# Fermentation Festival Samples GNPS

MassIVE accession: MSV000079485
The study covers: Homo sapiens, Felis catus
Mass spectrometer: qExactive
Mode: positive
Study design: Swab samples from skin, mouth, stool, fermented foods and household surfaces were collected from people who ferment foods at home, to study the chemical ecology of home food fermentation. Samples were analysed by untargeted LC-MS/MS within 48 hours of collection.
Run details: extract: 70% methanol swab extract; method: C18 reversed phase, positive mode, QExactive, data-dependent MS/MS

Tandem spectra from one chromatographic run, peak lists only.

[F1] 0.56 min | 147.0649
(101.024 100) | (119.049 17) |
(129.055 15)

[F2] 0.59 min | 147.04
(101.024 100) | (119.049 16) |
(129.055 15) | (147.044 19)

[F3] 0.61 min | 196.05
(103.005 9) | (104.031 5) |
(112.010 41) | (112.028 7) |
(113.036 6) | (121.015 22) |
(122.012 21) | (126.026 17) |
(131.018 100) | (135.031 19) |
(140.023 20) | (140.986 16) |
(145.015 26) | (145.033 32) |
(146.041 6) | (150.055 5) |
(154.020 25) | (154.038 10) |
(158.996 53) | (159.031 11) |
(159.048 5) | (161.012 5) |
(161.048 6) | (168.036 15) |
(177.007 31) | (186.992 4) |
(187.027 11) | (191.022 6)

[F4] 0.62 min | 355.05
(101.024 29) | (129.055 14) |
(170.976 7) | (171.012 3) |
(173.029 10) | (180.997 5) |
(199.008 30) | (209.028 16) |
(227.006 8) | (227.039 100) |
(255.034 23) | (281.014 4)

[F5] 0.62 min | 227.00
(116.966 10) | (142.982 15) |
(144.997 11) | (152.966 6) |
(155.070 3) | (167.070 3) |
(170.976 70) | (180.997 11) |
(181.049 4) | (199.008 100) |
(199.086 6)

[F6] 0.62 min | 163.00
(107.049 2) | (116.966 27) |
(117.034 5) | (135.044 17) |
(139.982 100) | (145.028 14)

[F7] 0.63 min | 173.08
(101.024 100) | (104.021 3) |
(109.065 35) | (109.102 5) |
(111.044 12) | (111.081 3) |
(113.060 17) | (127.039 15) |
(127.075 35) | (131.018 3) |
(137.060 58) | (137.096 5) |
(145.024 3) | (147.013 4) |
(155.070 17) | (155.106 10) |
(173.081 54)

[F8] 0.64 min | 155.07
(107.086 3) | (109.029 12) |
(109.065 71) | (109.101 38) |
(111.044 100) | (111.081 20) |
(112.016 5) | (113.060 10) |
(113.096 7) | (113.964 47) |
(119.049 7) | (119.086 6) |
(123.044 14) | (125.023 4) |
(127.039 71) | (127.075 29) |
(127.112 5) | (129.054 11) |
(131.951 6) | (131.974 13) |
(137.023 25) | (137.059 48) |
(137.096 25) | (137.132 5) |
(140.047 71) | (149.962 5) |
(155.070 91)

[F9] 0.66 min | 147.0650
(101.024 100) | (119.049 19) |
(129.055 14)

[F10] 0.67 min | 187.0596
(101.024 2) | (105.070 4) |
(109.029 6) | (109.065 2) |
(112.016 3) | (113.023 4) |
(113.060 2) | (123.008 3) |
(123.081 44) | (127.039 40) |
(127.075 5) | (138.008 3) |
(141.054 19) | (141.091 8) |
(147.012 9) | (151.075 15) |
(155.034 100) | (159.028 3) |
(169.049 6) | (169.086 7) |
(187.060 5)

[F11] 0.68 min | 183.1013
(101.060 5) | (105.034 4) |
(105.070 5) | (109.065 6) |
(109.101 18) | (113.060 3) |
(113.964 21) | (119.018 5) |
(119.086 21) | (123.044 20) |
(123.081 65) | (125.060 96) |
(127.075 14) | (128.023 4) |
(131.975 4) | (133.028 15) |
(137.060 6) | (137.096 68) |
(140.047 8) | (141.091 11) |
(141.959 6) | (147.080 30) |
(155.070 9) | (155.106 32) |
(159.969 3) | (165.055 5) |
(165.091 100) | (183.102 68)

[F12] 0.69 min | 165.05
(109.101 4) | (118.963 2) |
(119.049 15) | (119.086 5) |
(123.044 5) | (123.081 7) |
(137.096 11) | (141.978 13) |
(147.044 100) | (147.080 6)

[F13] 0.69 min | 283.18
(101.023 6) | (116.963 11) |
(133.086 100) | (141.995 3) |
(156.958 8) | (156.997 3) |
(159.982 8) | (160.005 8) |
(165.090 3) | (171.982 2) |
(177.112 13) | (177.993 9) |
(183.013 3) | (188.983 3) |
(198.021 19) | (199.007 3) |
(203.022 13) | (205.122 3) |
(214.964 3) | (215.972 9) |
(216.008 28) | (221.033 10) |
(225.111 6) | (233.982 9) |
(247.131 3) | (259.998 24) |
(265.104 3) | (265.141 32)

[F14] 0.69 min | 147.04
(101.024 100) | (119.049 19) |
(129.055 14) | (147.044 22)

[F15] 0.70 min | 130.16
(101.024 49) | (102.027 100) |
(130.159 31)

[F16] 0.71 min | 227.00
(116.966 9) | (142.982 16) |
(144.997 13) | (152.966 7) |
(155.070 2) | (167.070 2) |
(170.976 74) | (180.997 10) |
(181.049 3) | (199.008 100) |
(199.086 4)

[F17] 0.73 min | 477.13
(174.991 3) | (185.011 9) |
(203.022 100) | (221.033 78) |
(239.043 3) | (285.027 4) |
(303.039 3) | (331.069 41) |
(349.080 3)

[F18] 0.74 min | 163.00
(105.034 3) | (116.966 26) |
(117.034 4) | (135.044 12) |
(139.982 100) | (145.028 9)

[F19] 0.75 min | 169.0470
(109.029 29) | (111.008 4) |
(111.044 3) | (123.080 5) |
(125.060 4) | (126.031 16) |
(141.054 100) | (154.026 8) |
(169.049 84)

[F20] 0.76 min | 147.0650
(101.024 100) | (119.049 19) |
(129.055 13)

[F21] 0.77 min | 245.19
(101.024 16) | (116.966 3) |
(125.096 10) | (129.054 5) |
(132.102 19) | (138.007 7) |
(139.015 5) | (142.982 5) |
(144.997 7) | (146.117 4) |
(147.012 15) | (153.012 6) |
(161.028 4) | (167.028 3) |
(167.106 3) | (170.976 24) |
(174.991 4) | (180.997 11) |
(189.112 7) | (199.008 100) |
(199.180 8) | (203.022 12) |
(209.118 3) | (215.059 3) |
(221.033 10) | (227.003 15) |
(245.186 8)

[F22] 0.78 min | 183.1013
(101.060 5) | (105.070 4) |
(109.065 5) | (109.101 16) |
(113.060 5) | (113.964 7) |
(119.086 23) | (123.044 16) |
(123.081 63) | (125.060 100) |
(127.075 14) | (137.060 2) |
(137.096 70) | (140.047 4) |
(141.091 10) | (141.959 2) |
(147.080 25) | (155.070 6) |
(155.106 27) | (165.091 97) |
(183.102 59)

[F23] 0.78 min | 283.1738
(101.023 3) | (107.070 3) |
(116.963 7) | (133.086 100) |
(141.994 3) | (156.958 3) |
(159.982 4) | (160.005 3) |
(170.057 3) | (177.112 13) |
(177.993 6) | (198.021 9) |
(203.022 4) | (215.973 6) |
(216.008 18) | (221.032 5) |
(233.982 4) | (239.148 3) |
(247.131 5) | (259.998 17) |
(265.141 24)

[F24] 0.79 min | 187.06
(101.024 2) | (106.010 2) |
(109.029 5) | (112.016 3) |
(123.080 15) | (127.039 45) |
(138.007 4) | (141.054 17) |
(141.091 3) | (147.012 9) |
(151.075 5) | (155.034 100) |
(169.049 6) | (169.086 3) |
(174.991 2) | (187.060 6)

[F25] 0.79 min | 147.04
(101.024 100) | (119.049 19) |
(129.055 15) | (147.044 23)

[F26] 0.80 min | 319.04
(119.049 6) | (147.044 100) |
(160.115 2) | (169.026 95) |
(173.005 32) | (185.042 2) |
(203.022 5) | (221.033 3) |
(261.130 9) | (301.035 4)

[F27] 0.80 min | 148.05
(101.024 54) | (102.027 100) |
(119.049 4) | (120.053 37) |
(130.058 21) | (148.047 48)

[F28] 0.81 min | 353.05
(101.024 33) | (129.055 17) |
(166.982 3) | (168.981 6) |
(169.018 3) | (171.033 10) |
(179.002 5) | (197.012 31) |
(199.008 3) | (206.977 4) |
(207.032 17) | (224.985 2) |
(225.007 10) | (225.044 100) |
(251.002 3) | (253.038 22) |
(271.027 6) | (279.018 5)

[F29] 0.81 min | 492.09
(115.956 2) | (116.963 9) |
(133.966 3) | (134.974 3) |
(146.002 3) | (149.961 2) |
(151.976 5) | (162.968 2) |
(172.990 10) | (173.997 100) |
(187.940 2) | (190.964 3) |
(191.000 13) | (192.008 32) |
(201.992 9) | (202.028 3) |
(205.951 5) | (218.023 3) |
(218.995 3) | (228.008 3) |
(230.023 17) | (246.017 12) |
(264.029 76) | (274.049 5) |
(302.044 4) | (364.045 3)

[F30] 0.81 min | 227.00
(116.966 10) | (125.096 3) |
(142.982 16) | (144.997 12) |
(152.966 7) | (155.070 2) |
(167.070 3) | (170.977 70) |
(180.997 11) | (181.049 3) |
(199.008 100) | (199.086 5) |
(227.003 2)

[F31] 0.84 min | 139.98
(112.040 16) | (116.966 100) |
(125.023 2) | (139.982 70)

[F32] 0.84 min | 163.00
(116.966 28) | (117.034 3) |
(135.044 9) | (139.982 100) |
(145.028 8)

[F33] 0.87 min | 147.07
(101.024 79) | (119.049 100) |
(129.055 10)

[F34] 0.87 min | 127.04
(109.029 54) | (109.065 52) |
(109.101 56) | (116.966 12) |
(127.039 100)

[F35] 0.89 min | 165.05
(109.101 2) | (118.963 3) |
(119.049 15) | (119.086 3) |
(123.044 15) | (123.080 4) |
(137.096 6) | (141.978 21) |
(147.044 100) | (147.080 4)

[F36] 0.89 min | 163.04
(116.966 24) | (117.034 2) |
(135.044 5) | (139.982 100) |
(145.028 4) | (163.039 11)

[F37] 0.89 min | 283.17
(101.024 23) | (109.065 4) |
(116.966 6) | (121.100 4) |
(123.080 4) | (129.054 15) |
(133.086 65) | (149.096 5) |
(165.090 6) | (171.013 7) |
(177.112 10) | (183.013 25) |
(185.080 6) | (187.111 6) |
(198.021 5) | (199.007 34) |
(201.023 12) | (203.021 5) |
(205.122 5) | (207.101 4) |
(208.992 5) | (225.109 24) |
(227.002 12) | (237.023 5) |
(247.132 16) | (265.017 26) |
(265.108 10) | (265.141 100)

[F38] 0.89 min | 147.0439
(101.024 31) | (119.049 82) |
(119.085 2) | (129.055 5) |
(147.044 100)

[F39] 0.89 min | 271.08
(116.966 4) | (123.081 1) |
(127.039 1) | (142.982 7) |
(144.997 4) | (147.044 6) |
(153.052 1) | (163.040 1) |
(168.961 13) | (171.013 7) |
(179.069 1) | (181.049 1) |
(183.027 2) | (186.971 2) |
(196.992 51) | (197.042 2) |
(199.008 2) | (211.008 1) |
(211.057 1) | (215.003 4) |
(225.023 43) | (225.073 5) |
(233.034 2) | (235.096 1) |
(243.034 2) | (248.030 3) |
(253.104 2) | (271.079 100)

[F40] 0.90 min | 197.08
(105.070 3) | (107.086 4) |
(109.065 8) | (109.101 9) |
(111.044 3) | (116.967 2) |
(119.086 5) | (123.044 7) |
(123.080 3) | (125.023 7) |
(125.060 27) | (133.101 10) |
(137.059 8) | (137.096 12) |
(142.982 3) | (147.044 5) |
(149.059 3) | (151.039 100) |
(151.075 12) | (151.111 10) |
(155.070 3) | (161.096 5) |
(179.034 3) | (179.070 43) |
(179.106 14) | (182.057 4) |
(197.080 30)

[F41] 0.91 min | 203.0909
(101.024 100) | (105.001 2) |
(105.019 2) | (129.018 4) |
(129.055 38) | (133.049 6) |
(139.002 5) | (139.075 4) |
(157.049 15) | (203.091 18)

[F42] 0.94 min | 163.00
(116.966 18) | (135.044 5) |
(139.982 100) | (145.028 4)

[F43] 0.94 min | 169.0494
(109.029 28) | (111.008 5) |
(111.044 7) | (125.060 9) |
(126.031 17) | (141.054 100) |
(151.039 3) | (154.026 6) |
(169.049 76)

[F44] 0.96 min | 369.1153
(128.016 6) | (147.044 20) |
(189.127 9) | (196.876 6) |
(207.136 6) | (318.081 7) |
(351.140 10) | (351.178 13) |
(369.114 100)

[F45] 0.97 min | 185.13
(110.036 5) | (125.060 31) |
(139.003 2) | (139.039 3) |
(153.054 100) | (154.062 27) |
(170.057 7) | (185.128 4)

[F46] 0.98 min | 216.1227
(111.081 8) | (124.076 63) |
(135.080 8) | (139.075 10) |
(142.087 2) | (153.091 6) |
(163.075 14) | (170.082 5) |
(170.117 45) | (181.086 96) |
(192.948 14) | (198.112 100) |
(198.148 8) | (199.096 28) |
(216.125 6)

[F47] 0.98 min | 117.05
(115.054 100)

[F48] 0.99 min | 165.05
(109.101 3) | (116.966 4) |
(118.963 6) | (119.049 15) |
(119.086 4) | (123.044 3) |
(123.081 5) | (137.096 8) |
(139.982 2) | (141.978 38) |
(147.044 100) | (147.080 5)

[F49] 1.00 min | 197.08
(105.070 3) | (107.086 3) |
(109.065 5) | (109.101 6) |
(111.044 2) | (116.966 2) |
(119.086 4) | (123.080 3) |
(125.023 10) | (125.060 28) |
(133.101 6) | (137.059 7) |
(137.096 8) | (147.044 2) |
(151.039 100) | (151.075 9) |
(151.111 6) | (161.096 4) |
(179.070 45) | (179.106 10) |
(182.057 3) | (197.080 31)

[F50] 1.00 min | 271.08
(103.076 1) | (105.070 1) |
(116.966 5) | (142.982 10) |
(144.997 5) | (147.044 2) |
(148.977 1) | (152.966 2) |
(153.052 2) | (159.080 2) |
(168.961 21) | (171.013 7) |
(173.028 4) | (179.032 1) |
(179.068 1) | (183.026 2) |
(186.971 2) | (196.992 62) |
(197.042 1) | (199.044 2) |
(211.058 2) | (215.003 8) |
(225.023 58) | (225.072 8) |
(235.131 2) | (248.028 4) |
(253.105 3) | (271.079 100)

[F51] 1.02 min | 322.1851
(116.071 8) | (127.039 6) |
(129.102 3) | (143.058 2) |
(144.138 3) | (160.133 30) |
(164.107 4) | (172.133 4) |
(182.117 2) | (212.128 13) |
(230.139 17) | (238.143 25) |
(248.113 3) | (286.164 100) |
(304.145 3) | (304.175 42)
